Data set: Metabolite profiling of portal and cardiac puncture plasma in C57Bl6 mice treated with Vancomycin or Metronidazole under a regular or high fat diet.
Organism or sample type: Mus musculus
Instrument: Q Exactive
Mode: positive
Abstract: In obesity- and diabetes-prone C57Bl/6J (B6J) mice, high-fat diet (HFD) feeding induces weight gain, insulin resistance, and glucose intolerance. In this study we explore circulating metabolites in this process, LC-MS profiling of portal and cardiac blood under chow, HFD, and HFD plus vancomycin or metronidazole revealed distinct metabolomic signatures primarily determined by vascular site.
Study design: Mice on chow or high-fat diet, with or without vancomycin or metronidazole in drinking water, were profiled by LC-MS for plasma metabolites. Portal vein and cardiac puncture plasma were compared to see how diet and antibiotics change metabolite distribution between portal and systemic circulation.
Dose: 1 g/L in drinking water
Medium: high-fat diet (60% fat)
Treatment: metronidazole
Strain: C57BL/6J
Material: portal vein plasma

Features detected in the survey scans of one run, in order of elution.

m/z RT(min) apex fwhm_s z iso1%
346.007 8.10 5.4e5 6 - -
102.127 8.11 2.3e6 5 - -
345.136 8.11 2.1e6 3 1 15
348.745 8.11 2.3e5 4 2 36
130.049 8.12 6.1e5 1 - -
76.075 8.12 2.8e6 2 - -
496.301 8.13 5.0e5 9 2 47
144.981 8.13 3.5e5 26 - -
173.077 8.13 2.9e5 17 - -
509.309 8.14 2.3e5 5 1 30
151.143 8.15 2.8e6 3 1 5
77.079 8.15 2.3e5 3 - -
110.026 8.15 4.5e5 3 - -
152.031 8.17 3.2e6 1 - -
272.206 8.18 4.1e5 5 1 21
169.063 8.18 2.6e5 3 - -
375.062 8.18 2.5e5 5 - -
302.157 8.18 3.5e5 3 - -
467.231 8.18 2.4e5 3 - -
203.113 8.18 2.3e5 3 - -
195.122 8.19 6.6e5 25 - -
222.987 8.19 3.9e5 5 - -
193.081 8.19 2.9e5 3 - -
84.044 8.19 2.6e6 4 1 4
526.120 8.19 4.8e5 5 1 29
118.085 8.19 4.1e5 11 - -
186.029 8.19 2.5e5 4 - -
131.046 8.19 2.3e5 4 - -
101.070 8.19 1.5e6 4 1 6
244.586 8.19 1.0e6 4 2 26
315.125 8.19 9.6e5 4 - -
170.055 8.19 4.1e5 4 - -
127.049 8.19 2.7e5 3 - -
265.098 8.19 2.4e5 3 - -
167.021 8.20 1.8e6 4 1 8
488.164 8.20 1.5e6 3 1 29
148.073 8.20 1.4e6 3 - -
70.065 8.20 1.3e6 1 - -
171.148 8.20 9.4e5 11 - -
359.089 8.20 4.8e5 5 1 9
